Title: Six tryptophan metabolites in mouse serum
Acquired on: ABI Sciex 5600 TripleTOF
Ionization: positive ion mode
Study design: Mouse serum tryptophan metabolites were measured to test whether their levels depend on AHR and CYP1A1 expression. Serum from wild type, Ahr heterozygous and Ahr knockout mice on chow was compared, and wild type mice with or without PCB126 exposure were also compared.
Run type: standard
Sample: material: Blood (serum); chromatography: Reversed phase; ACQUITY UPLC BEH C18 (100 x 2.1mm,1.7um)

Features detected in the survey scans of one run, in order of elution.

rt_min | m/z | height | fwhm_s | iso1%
1.04 | 129.1024 | 5.9e1 | 21 | -
1.04 | 336.8589 | 5.8e1 | 21 | -
1.04 | 205.0864 | 5.6e1 | 49 | -
1.04 | 400.1644 | 5.3e1 | 21 | -
1.04 | 116.9299 | 4.0e1 | 41 | -
1.04 | 151.9203 | 3.7e1 | 28 | -
1.08 | 393.2915 | 2.3e2 | 16 | -
1.08 | 193.9170 | 1.5e2 | 18 | -
1.08 | 196.9174 | 1.2e2 | 26 | -
1.08 | 245.0775 | 1.2e2 | 41 | -
1.08 | 273.1452 | 8.3e1 | 23 | -
1.08 | 386.1527 | 7.9e1 | 26 | -
1.08 | 113.9410 | 7.4e1 | 18 | -
1.08 | 273.1648 | 7.1e1 | 16 | -
1.08 | 114.9832 | 5.9e1 | 18 | -
1.08 | 136.0743 | 4.7e1 | 21 | -
1.08 | 144.1008 | 4.0e1 | 26 | -
1.08 | 236.8313 | 3.3e1 | 21 | -
1.12 | 80.0492 | 1.3e2 | 10 | -
1.12 | 313.8495 | 8.8e1 | 36 | -
1.12 | 295.8433 | 7.5e1 | 26 | -
1.12 | 229.1419 | 6.6e1 | 23 | -
1.12 | 355.0707 | 6.5e1 | 26 | -
1.12 | 141.9370 | 6.4e1 | 70 | -
1.12 | 325.8714 | 6.2e1 | 36 | -
1.12 | 78.9844 | 5.1e1 | 49 | -
1.12 | 185.1134 | 3.9e1 | 26 | -
1.17 | 237.9383 | 4.2e1 | 16 | -
1.17 | 110.0595 | 3.7e1 | 18 | -
1.17 | 356.2803 | 3.6e1 | 28 | -
1.17 | 153.0900 | 2.5e1 | 13 | -
1.21 | 100.9315 | 9.2e1 | 41 | -
1.21 | 131.9484 | 4.7e1 | 18 | -
1.21 | 163.9393 | 4.2e1 | 28 | -
1.21 | 108.9598 | 3.8e1 | 13 | -
1.21 | 177.0902 | 3.3e1 | 28 | -
1.25 | 91.0540 | 5.8e1 | 49 | -
1.25 | 115.9394 | 4.6e1 | 41 | -
1.25 | 90.9463 | 3.7e1 | 52 | -
1.30 | 126.9681 | 7.8e1 | 49 | -
1.30 | 172.9765 | 6.0e1 | 26 | -
1.30 | 353.8654 | 5.9e1 | 26 | -
1.30 | 145.0479 | 5.9e1 | 31 | -
1.30 | 127.9747 | 5.0e1 | 41 | -
1.30 | 195.1013 | 4.9e1 | 26 | -
1.30 | 74.9525 | 3.0e1 | 21 | -
1.34 | 371.1007 | 2.0e2 | 88 | -
1.34 | 330.8466 | 1.2e2 | 26 | -
1.34 | 445.1203 | 1.0e2 | 88 | -
1.34 | 249.1840 | 9.7e1 | 52 | -
1.34 | 293.8571 | 9.4e1 | 26 | -
1.34 | 313.8787 | 8.3e1 | 23 | -
1.34 | 304.8931 | 5.7e1 | 28 | -
1.38 | 519.1377 | 1.2e2 | 23 | -
1.38 | 142.9389 | 3.3e1 | 21 | -
1.43 | 176.9512 | 1.0e2 | 13 | -
1.47 | 223.9434 | 7.2e2 | 10 | -
1.47 | 65.9931 | 5.1e2 | 8 | -
1.47 | 134.9555 | 5.0e2 | 10 | -
1.47 | 167.9539 | 3.5e2 | 10 | 11
1.47 | 162.9731 | 2.3e2 | 13 | -
1.47 | 180.9440 | 1.9e2 | 13 | -
1.47 | 133.9479 | 1.8e2 | 10 | -
1.47 | 168.9172 | 9.0e1 | 13 | -
1.51 | 295.8727 | 1.2e2 | 10 | -
1.51 | 95.0156 | 9.8e1 | 18 | -
1.56 | 143.0805 | 4.8e1 | 52 | -
1.56 | 253.1785 | 4.4e1 | 23 | -
1.60 | 97.9681 | 7.3e2 | 75 | -
1.60 | 257.1468 | 1.5e2 | 28 | -
1.64 | 446.1238 | 8.6e1 | 28 | -
1.64 | 213.9225 | 7.3e1 | 75 | -
1.64 | 177.9119 | 2.9e1 | 16 | -
1.69 | 156.9638 | 2.3e2 | 26 | -
1.69 | 257.2485 | 1.7e2 | 18 | -
1.69 | 171.9909 | 8.9e1 | 16 | -
1.69 | 167.0771 | 7.7e1 | 49 | -
1.69 | 412.7585 | 7.2e1 | 21 | -
1.69 | 353.8358 | 5.6e1 | 21 | -
1.69 | 286.8322 | 5.5e1 | 28 | -
1.69 | 164.0770 | 4.6e1 | 23 | -
1.69 | 69.0445 | 3.4e1 | 16 | -
1.69 | 101.9388 | 2.4e1 | 26 | -
1.73 | 408.7876 | 6.5e1 | 16 | -
1.73 | 333.8139 | 5.1e1 | 39 | -
1.73 | 118.9397 | 5.0e1 | 28 | -
1.73 | 263.8649 | 4.7e1 | 28 | -
1.73 | 281.0516 | 4.4e1 | 44 | -
1.73 | 256.8916 | 4.2e1 | 18 | -
1.73 | 123.0429 | 3.0e1 | 21 | -
1.73 | 107.0481 | 2.7e1 | 23 | -
1.77 | 171.0996 | 1.1e2 | 13 | -
1.77 | 182.9834 | 1.0e2 | 31 | -
1.77 | 372.0993 | 9.1e1 | 16 | -
1.77 | 95.9725 | 8.6e1 | 26 | -
1.77 | 275.1609 | 7.1e1 | 16 | -
1.77 | 253.8349 | 5.7e1 | 16 | -
1.77 | 56.1550 | 4.2e1 | 16 | -
1.77 | 69.0087 | 4.1e1 | 18 | -
1.81 | 55.9340 | 2.0e2 | 75 | -
1.81 | 393.2958 | 9.8e1 | 85 | -
1.81 | 355.0682 | 5.4e1 | 41 | -
1.81 | 274.0922 | 4.7e1 | 28 | -
1.81 | 219.8972 | 4.3e1 | 21 | -
1.81 | 228.0857 | 3.5e1 | 10 | -
1.86 | 311.8772 | 4.5e1 | 39 | -
1.86 | 373.1004 | 4.5e1 | 16 | -
1.86 | 175.9760 | 4.1e1 | 31 | -
1.86 | 56.0488 | 3.2e1 | 21 | -
1.90 | 194.1176 | 6.0e2 | 8 | -
1.90 | 129.0522 | 3.7e2 | 10 | -
1.90 | 55.0075 | 1.7e2 | 21 | -
1.90 | 216.0986 | 1.5e2 | 18 | -
1.90 | 130.0509 | 6.3e1 | 18 | -
1.94 | 108.0799 | 1.2e2 | 13 | -
1.94 | 293.8560 | 9.5e1 | 13 | -
1.94 | 171.9938 | 5.3e1 | 28 | -
1.94 | 183.0741 | 5.1e1 | 54 | -
1.94 | 520.1351 | 3.6e1 | 18 | -
1.99 | 363.0742 | 5.5e1 | 101 | -
1.99 | 414.2687 | 4.0e1 | 31 | -
2.03 | 184.9852 | 9.9e1 | 44 | -
2.03 | 310.8499 | 7.8e1 | 23 | -
2.03 | 155.0017 | 6.6e1 | 23 | -
2.03 | 335.8266 | 6.4e1 | 21 | -
2.03 | 256.0780 | 6.2e1 | 21 | -
2.03 | 307.8631 | 5.4e1 | 10 | -
2.03 | 80.0490 | 5.2e1 | 124 | -
2.03 | 136.9223 | 4.7e1 | 34 | -
2.03 | 178.4927 | 3.9e1 | 18 | -
2.03 | 53.9392 | 2.7e1 | 31 | -
2.07 | 178.1226 | 1.1e2 | 26 | -
2.07 | 304.8940 | 6.4e1 | 34 | -
2.07 | 246.8613 | 5.7e1 | 36 | -
2.07 | 209.9424 | 5.2e1 | 23 | -
2.07 | 187.9223 | 3.0e1 | 13 | -
2.12 | 160.9646 | 7.3e1 | 39 | -
2.12 | 331.2098 | 7.1e1 | 23 | -
2.12 | 154.9981 | 5.8e1 | 28 | -
2.12 | 94.9656 | 4.4e1 | 28 | -
2.12 | 69.9937 | 2.9e1 | 18 | -
2.16 | 313.1447 | 2.3e2 | 16 | -
2.16 | 336.1355 | 1.9e2 | 16 | -
2.16 | 249.1858 | 1.7e2 | 21 | -
2.16 | 67.0225 | 1.4e2 | 16 | -
2.16 | 359.2065 | 1.2e2 | 13 | -
2.16 | 292.0989 | 9.6e1 | 13 | -
2.16 | 115.9407 | 9.3e1 | 26 | -
2.16 | 100.9563 | 9.0e1 | 41 | -
2.16 | 327.0772 | 6.8e1 | 41 | -
2.16 | 386.1561 | 5.9e1 | 36 | -
2.16 | 195.1024 | 5.2e1 | 47 | -
2.16 | 164.9196 | 4.3e1 | 28 | -
2.16 | 183.9622 | 4.1e1 | 28 | -
2.16 | 313.8460 | 4.0e1 | 16 | -
2.16 | 193.1215 | 3.2e1 | 26 | -
2.20 | 182.9850 | 1.2e2 | 91 | -
2.20 | 387.8470 | 9.3e1 | 18 | -
2.20 | 226.9119 | 9.2e1 | 23 | -
2.20 | 174.9560 | 9.0e1 | 21 | -
2.20 | 275.1620 | 6.7e1 | 44 | -
2.20 | 384.2542 | 5.3e1 | 23 | -
2.20 | 223.9884 | 3.0e1 | 26 | -
2.25 | 286.9219 | 7.0e1 | 98 | -
2.25 | 127.0391 | 6.1e1 | 65 | -
2.29 | 341.0941 | 1.4e2 | 28 | -
2.29 | 195.1190 | 9.9e1 | 8 | -
2.29 | 135.9443 | 9.3e1 | 21 | -
2.29 | 108.9606 | 8.0e1 | 16 | -
2.29 | 227.0613 | 7.7e1 | 18 | -
2.29 | 262.8595 | 5.9e1 | 26 | -
2.29 | 179.1072 | 5.6e1 | 18 | -
2.33 | 75.0256 | 6.8e2 | 8 | -
2.33 | 276.1192 | 1.2e2 | 28 | -
2.33 | 141.0700 | 1.1e2 | 21 | -
2.33 | 157.0826 | 9.2e1 | 13 | -
2.33 | 172.9544 | 7.8e1 | 28 | -
2.33 | 148.9322 | 7.5e1 | 36 | -
2.33 | 208.1335 | 7.1e1 | 16 | -
2.33 | 327.8520 | 6.7e1 | 21 | -
2.33 | 110.0596 | 4.7e1 | 65 | -
2.33 | 145.1331 | 4.4e1 | 104 | -
2.33 | 120.9682 | 4.3e1 | 70 | -
2.33 | 223.9067 | 4.1e1 | 16 | -
2.33 | 53.9389 | 2.9e1 | 23 | -
2.33 | 76.4861 | 2.9e1 | 23 | -
2.33 | 135.0822 | 2.1e1 | 18 | -
2.38 | 288.9170 | 7.6e1 | 16 | -
2.38 | 419.3133 | 4.7e1 | 18 | -
2.38 | 116.9729 | 2.4e1 | 23 | -
2.42 | 173.0777 | 3.3e2 | 10 | -
2.42 | 355.1074 | 1.4e2 | 23 | -
2.42 | 414.2656 | 1.1e2 | 10 | -
2.42 | 176.9848 | 1.0e2 | 34 | -
2.42 | 273.8899 | 7.0e1 | 52 | -
2.42 | 223.1008 | 5.8e1 | 13 | -
2.42 | 279.1612 | 5.0e1 | 39 | -
2.42 | 251.1275 | 4.0e1 | 23 | -
2.42 | 118.9372 | 3.9e1 | 18 | -
2.42 | 363.8272 | 2.7e1 | 21 | -
